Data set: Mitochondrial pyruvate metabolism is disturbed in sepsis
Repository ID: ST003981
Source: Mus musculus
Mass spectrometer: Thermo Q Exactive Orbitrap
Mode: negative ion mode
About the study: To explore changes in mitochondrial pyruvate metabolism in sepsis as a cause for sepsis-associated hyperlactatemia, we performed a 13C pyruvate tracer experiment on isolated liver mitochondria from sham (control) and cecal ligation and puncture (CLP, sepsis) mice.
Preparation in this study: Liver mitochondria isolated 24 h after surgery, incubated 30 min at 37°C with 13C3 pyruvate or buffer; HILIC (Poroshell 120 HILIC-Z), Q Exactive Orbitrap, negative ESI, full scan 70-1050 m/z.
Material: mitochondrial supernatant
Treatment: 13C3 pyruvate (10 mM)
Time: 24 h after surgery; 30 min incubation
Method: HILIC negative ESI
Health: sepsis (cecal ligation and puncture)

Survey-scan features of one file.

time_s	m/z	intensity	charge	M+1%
1677	211.181	4.5e5	-	-
1677	389.256	3.8e5	-	-
1677	400.319	3.2e5	-	-
1677	377.274	1.5e6	1	25
1677	213.197	7.9e5	-	-
1677	196.170	3.4e5	-	-
1678	171.139	5.1e6	-	-
1678	308.222	2.4e6	1	20
1678	283.238	2.3e6	1	20
1678	428.312	6.2e5	-	-
1678	313.237	4.1e5	-	-
1679	294.242	1.3e6	-	-
1679	413.337	4.1e5	-	-
1679	335.269	9.4e5	-	-
1679	244.191	4.2e5	-	-
1679	281.142	3.4e5	-	-
1679	482.331	3.1e5	-	-
1680	375.277	5.2e6	-	-
1680	397.277	4.1e5	-	-
1680	321.225	4.0e5	-	-
1680	483.307	4.5e5	-	-
1680	384.257	3.5e5	-	-
1681	323.232	3.0e6	1	21
1681	481.328	9.7e5	-	-
1681	229.180	3.5e5	-	-
1681	315.170	3.3e5	-	-
1682	343.258	3.8e6	1	19
1682	413.301	2.5e6	1	22
1682	383.326	6.9e5	-	-
1682	319.214	3.4e5	-	-
1682	357.237	3.4e6	-	-
1682	320.221	1.8e6	-	-
1682	353.279	1.7e6	-	-
1682	396.274	1.6e6	-	-
1682	407.254	3.6e5	-	-
1683	263.212	1.6e6	1	18
1683	360.237	1.4e6	-	-
1683	359.253	1.3e6	-	-
1683	369.310	4.7e5	-	-
1683	427.353	4.4e5	-	-
1683	257.165	3.1e5	-	-
1683	469.364	3.3e5	-	-
1684	309.206	1.4e6	-	-
1684	479.312	1.2e6	1	33
1684	358.241	6.7e5	-	-
1684	339.300	3.1e6	-	-
1684	325.211	1.3e6	1	21
1684	354.282	4.0e5	-	-
1684	391.258	3.9e5	-	-
1685	249.149	1.3e6	-	-
1685	246.113	8.8e5	-	-
1685	383.290	6.1e5	-	-
1685	260.165	3.8e5	-	-
1686	100.934	9.2e6	-	-
1686	281.222	8.7e6	1	17
1686	285.206	1.1e6	-	-
1686	317.198	9.2e5	-	-
1686	340.303	6.4e5	-	-
1687	341.242	7.0e6	1	21
1687	400.269	5.9e5	-	-
1687	385.233	5.2e5	-	-
1687	412.317	5.0e5	-	-
1687	142.051	4.8e5	-	-
1687	260.149	3.7e5	-	-
1688	282.200	4.9e5	-	-
1688	329.214	3.9e5	-	-
1688	508.375	3.1e5	-	-
1689	139.076	3.2e6	-	-
1689	318.182	3.0e6	1	18
1689	384.237	9.3e5	-	-
1689	414.369	7.8e5	-	-
1689	370.222	5.7e5	-	-
1689	335.209	4.7e5	-	-
1689	315.263	4.6e5	-	-
1690	339.263	3.4e5	-	-
1690	323.269	3.2e5	-	-
1690	424.269	3.1e5	-	-
1690	299.232	5.1e6	-	-
1690	262.180	1.1e6	-	-
1690	268.227	8.7e5	-	-
1690	331.230	6.7e5	-	-
1690	72.993	3.8e5	-	-
1690	415.280	3.3e5	-	-
1690	313.248	3.1e5	-	-
1691	126.092	6.2e5	-	-
1691	199.145	3.4e5	-	-
1691	449.265	3.2e5	-	-
1692	328.248	2.4e6	1	23
1692	409.306	8.2e6	1	29
1692	330.227	3.4e6	-	-
1692	300.236	8.9e5	-	-
1692	456.307	5.3e5	-	-
1692	315.227	4.2e5	-	-
1692	405.259	4.2e5	-	-
1692	134.025	3.4e5	-	-
1692	510.363	3.4e5	-	-
1692	136.077	3.1e5	-	-
1693	316.211	4.9e5	-	-
1693	396.293	4.6e5	-	-
1693	256.191	3.7e5	-	-
1693	567.438	3.2e5	-	-
1694	328.222	4.8e5	-	-
1694	265.180	3.9e5	-	-
1694	253.163	3.6e5	-	-
1694	263.164	3.0e5	-	-
1694	310.237	2.3e6	-	-
1694	368.242	1.7e6	1	21
1694	372.274	3.3e5	-	-
1695	320.198	4.0e6	1	17
1695	511.375	9.3e5	1	33
1695	386.253	7.1e5	-	-
1695	398.253	5.5e5	-	-
1695	344.233	4.5e5	-	-
1695	510.464	3.7e5	-	-
1695	437.337	3.6e5	-	-
1695	403.236	3.4e5	-	-
1695	388.269	3.1e5	-	-
1695	252.160	2.2e6	-	-
1695	509.359	9.6e5	-	-
1695	323.195	5.9e5	-	-
1695	422.301	5.0e5	-	-
1695	280.210	3.4e5	-	-
1695	86.061	3.2e5	-	-
1696	372.237	7.9e5	-	-
1696	286.229	5.6e5	-	-
1696	311.241	4.7e5	-	-
1698	427.280	2.1e6	1	24
1698	279.207	2.2e6	-	-
1699	227.212	3.2e5	-	-
1699	264.160	3.1e5	-	-
1700	463.317	1.4e6	-	-
1700	469.328	8.8e5	1	31
1700	361.269	6.8e5	-	-
1700	257.211	4.9e5	-	-
1700	318.206	3.9e5	-	-
1700	296.222	8.7e5	-	-
1700	419.104	8.6e5	-	-
1700	372.257	7.0e5	-	-
1700	287.233	3.7e5	-	-
1701	183.139	1.0e6	-	-
1701	359.082	5.9e5	-	-
1701	313.077	5.7e5	-	-
1701	258.197	3.2e5	-	-
1701	102.028	3.1e5	-	-
1702	251.152	7.4e5	-	-
1702	371.253	3.5e6	-	-
1702	264.196	2.5e6	1	16
1702	159.066	3.1e5	-	-
1703	484.411	6.0e5	-	-
1703	464.321	4.6e5	-	-
1703	277.143	4.1e5	-	-
1703	371.326	4.5e6	1	21
1703	403.295	3.6e5	-	-
1704	381.238	3.4e5	-	-
1705	185.154	2.6e6	-	-
1705	108.996	1.5e6	-	-
1705	407.290	1.5e6	1	27
1705	441.369	3.7e5	-	-
1706	358.258	3.6e6	1	19
1706	169.017	2.0e6	-	-
1706	314.232	9.9e5	-	-
1706	123.081	4.4e5	-	-
1706	425.301	3.0e6	1	25
1706	222.149	9.9e5	-	-
1706	387.240	5.0e5	-	-
1707	479.385	4.3e5	-	-
1707	374.264	3.4e5	-	-
1708	392.363	5.4e5	-	-
1708	186.158	3.5e5	-	-
1710	304.185	4.3e5	-	-
1710	368.152	3.5e5	-	-
1710	302.188	1.3e6	-	-
1710	467.312	5.1e5	-	-
1710	394.278	3.9e5	-	-
1711	272.222	4.9e5	-	-
1711	326.242	4.3e5	-	-
1711	452.385	4.2e5	-	-
1712	326.222	5.3e5	-	-
1713	302.232	1.3e6	-	-
1713	451.317	7.4e5	-	-
1713	435.322	4.3e5	-	-
1714	363.263	1.3e6	-	-
1714	393.274	1.6e6	-	-
1714	423.285	1.1e6	1	27
1714	355.294	6.7e5	-	-
1714	362.195	4.6e5	-	-
1714	465.296	4.4e5	-	-
1714	399.241	3.4e5	-	-
1715	411.285	2.1e6	-	-
1715	322.237	9.3e5	-	-
1715	382.258	8.6e5	-	-
1715	303.191	3.2e5	-	-
1715	346.200	2.7e6	1	22
1715	495.307	4.0e5	-	-
1715	313.220	3.6e5	-	-
1715	505.328	3.3e5	-	-
1716	349.284	6.8e5	-	-
1716	212.080	3.4e5	-	-
1717	478.336	5.2e5	-	-
1717	417.311	4.5e5	-	-
1717	233.154	3.7e6	-	-
1717	279.195	9.5e5	-	-
1717	309.253	8.5e5	-	-
1717	412.288	5.7e5	-	-
1717	533.432	4.4e5	-	-
1717	453.288	3.9e5	-	-
1718	350.231	1.9e6	1	24
1718	352.211	4.7e5	-	-
1718	477.333	1.9e6	-	-
1719	269.211	1.2e6	-	-
1719	214.081	3.1e5	-	-
1720	311.221	9.2e5	-	-
1720	266.147	9.2e5	-	-
1720	347.149	4.4e5	-	-
1720	405.251	3.0e5	-	-
1721	96.960	4.6e5	-	-
1721	234.157	6.2e5	-	-
1721	493.364	4.4e5	-	-
1721	212.080	3.2e5	-	-
1722	401.301	5.9e5	-	-
1722	536.407	3.5e5	-	-
1722	313.248	3.3e5	-	-
1722	299.232	2.9e6	1	17
1722	354.263	1.8e6	1	24
1722	429.296	1.5e6	1	24
1722	398.290	1.2e6	1	24
1722	423.321	1.2e6	-	-
1722	96.960	5.9e5	-	-
1722	368.326	5.4e5	-	-
1722	298.237	4.2e5	-	-
1722	495.354	3.2e5	-	-
1723	436.317	1.5e6	-	-
1723	384.174	3.1e5	-	-
1724	295.238	6.8e5	-	-
1724	213.074	3.9e5	-	-
1725	384.274	1.0e6	-	-
1725	578.490	7.8e5	1	36
1725	408.274	5.0e5	-	-
1725	417.274	4.2e5	-	-
1725	413.337	3.5e5	-	-
1725	100.077	3.5e5	-	-
1725	461.301	3.2e5	-	-
1726	415.280	3.2e5	-	-
1726	415.316	1.2e6	-	-
1726	265.155	5.9e5	-	-
1726	457.327	5.1e5	-	-
1726	335.209	4.5e5	-	-
1727	379.258	7.6e5	-	-
1727	323.269	3.3e5	-	-
1727	170.155	3.2e5	-	-
1727	352.247	2.9e6	-	-
1727	370.258	1.3e6	1	22
1727	254.248	5.4e5	-	-
1727	429.332	4.7e5	-	-
1727	333.253	4.0e5	-	-
1727	427.353	3.2e5	-	-
1727	397.278	3.2e5	-	-
1727	389.256	3.1e5	-	-
1728	399.285	2.9e6	1	20
1728	338.268	7.0e5	-	-
1728	358.277	3.1e5	-	-
1729	444.307	1.0e6	-	-
1729	419.254	6.0e5	-	-
1729	384.285	6.2e5	-	-
1729	247.170	6.0e5	-	-
1729	437.320	4.0e5	-	-
1729	181.123	3.1e5	-	-
1730	353.251	6.9e5	-	-
1730	361.211	5.0e5	-	-
1730	364.247	3.8e5	-	-
1730	250.180	3.4e5	-	-
1730	298.155	1.5e6	-	-
1730	197.154	1.1e6	-	-
1730	429.324	1.0e6	-	-
1731	262.180	1.2e6	-	-
1732	339.263	3.9e5	-	-
1732	453.369	9.1e6	1	26
1733	394.351	1.7e6	-	-
1733	297.151	9.4e6	-	-
1733	480.344	4.5e5	-	-
1734	299.147	4.0e5	-	-
1734	393.347	6.8e6	-	-
1734	455.375	3.8e5	-	-
1734	381.238	3.6e5	-	-
1734	431.321	3.3e5	-	-
1735	400.305	5.0e5	-	-
1736	470.396	3.9e5	-	-
1737	497.323	5.1e5	-	-
1737	206.155	4.7e5	-	-
1738	392.243	8.5e5	-	-
1738	332.221	6.7e5	-	-
1739	271.227	2.3e6	1	17
1740	343.294	4.9e5	-	-
1741	311.269	1.0e6	-	-
1741	466.365	5.4e5	-	-
1741	477.296	3.5e5	-	-
1741	295.226	1.0e6	-	-
1742	437.338	1.5e6	1	27
1742	405.275	4.2e5	-	-
1742	459.286	3.5e5	-	-
1742	149.045	3.1e5	-	-
1744	441.296	1.6e6	-	-
1745	347.232	4.8e5	-	-
1745	221.154	1.4e6	1	16
1745	493.328	5.4e5	-	-
1745	442.299	4.4e5	-	-
1745	213.074	3.7e5	-	-
1745	531.344	3.1e5	-	-
1746	433.306	2.0e6	1	29
1746	465.333	1.9e6	1	28
1746	336.253	1.2e6	-	-
1746	346.258	9.6e5	-	-
1746	475.317	6.6e5	-	-
1746	258.206	6.3e5	-	-
1746	436.289	3.1e5	-	-
1746	422.290	3.2e5	-	-
1747	212.070	4.1e5	-	-
1747	309.165	3.8e5	-	-
1747	210.059	3.1e5	-	-
1748	213.074	4.0e5	-	-
1748	401.256	9.7e5	-	-
1748	412.288	3.1e5	-	-
1749	425.301	9.1e6	1	25
1749	453.296	6.3e5	-	-
1749	458.322	3.7e5	-	-
1750	279.162	4.9e5	-	-
1751	340.247	1.0e6	-	-
1751	313.237	5.2e5	-	-
1751	234.113	9.3e5	-	-
1751	367.295	5.6e5	-	-
1751	337.256	3.3e5	-	-
1751	403.253	3.2e5	-	-
1752	328.247	5.9e6	-	-
1752	284.222	4.9e6	1	18
1752	421.342	4.5e5	-	-
1753	268.227	1.7e6	1	16
1753	330.227	1.7e6	1	17
1753	278.223	8.7e5	-	-
1754	329.251	1.2e6	-	-
1754	488.349	7.3e5	-	-
1755	428.284	7.8e5	-	-
1755	433.343	3.4e5	-	-
1755	500.370	3.1e5	-	-
1755	371.290	8.7e6	1	19
1755	252.160	2.1e6	1	16
1755	385.305	1.3e6	1	26
1755	325.284	5.8e5	-	-
1755	462.151	5.1e5	-	-
1755	180.176	4.2e5	-	-
1756	334.237	2.0e6	1	20
1756	423.285	1.2e6	-	-
1756	403.236	4.5e5	-	-
1756	400.288	4.9e5	-	-
1757	427.280	3.3e6	-	-
1757	110.976	9.1e5	-	-
1757	437.107	3.7e5	-	-
1757	360.237	3.3e5	-	-
1757	447.322	7.9e5	-	-
1757	428.312	3.2e5	-	-
1757	310.237	3.1e5	-	-
1758	412.269	1.4e6	-	-
1758	212.080	3.2e5	-	-
1759	365.279	2.3e6	1	22
1760	494.396	4.4e5	-	-
1760	494.359	3.8e5	-	-
1761	347.268	3.9e5	-	-
1761	436.390	4.1e5	-	-
1761	393.310	3.8e5	-	-
1761	214.081	3.2e5	-	-
1763	386.289	4.5e6	-	-
1763	441.332	6.8e5	-	-
1763	309.253	4.7e5	-	-
1763	470.359	4.2e5	-	-
1763	491.348	6.1e5	-	-
1763	355.205	3.5e5	-	-
1763	413.272	3.2e5	-	-
1763	333.253	3.1e5	-	-
1764	270.206	1.2e6	-	-
1764	866.586	4.7e5	-	-
1764	405.251	3.5e5	-	-
1764	256.191	3.4e5	-	-
1765	99.009	7.8e5	-	-
1765	102.056	3.9e5	-	-
1765	369.274	4.7e6	1	22
1765	387.293	9.5e5	-	-
1765	401.337	7.5e5	-	-
1765	469.328	6.7e5	-	-
1765	183.139	4.6e5	-	-
1765	348.252	4.5e5	-	-
1765	236.129	3.5e5	-	-
1765	145.014	3.1e5	-	-
1766	199.170	3.7e6	1	14
1767	213.074	4.6e5	-	-
1767	341.315	3.5e5	-	-
1767	390.263	3.4e5	-	-
1768	332.242	3.3e5	-	-
1768	250.144	4.9e6	1	16
1768	414.332	6.4e5	-	-
1768	384.285	3.5e5	-	-
1768	354.282	3.2e5	-	-
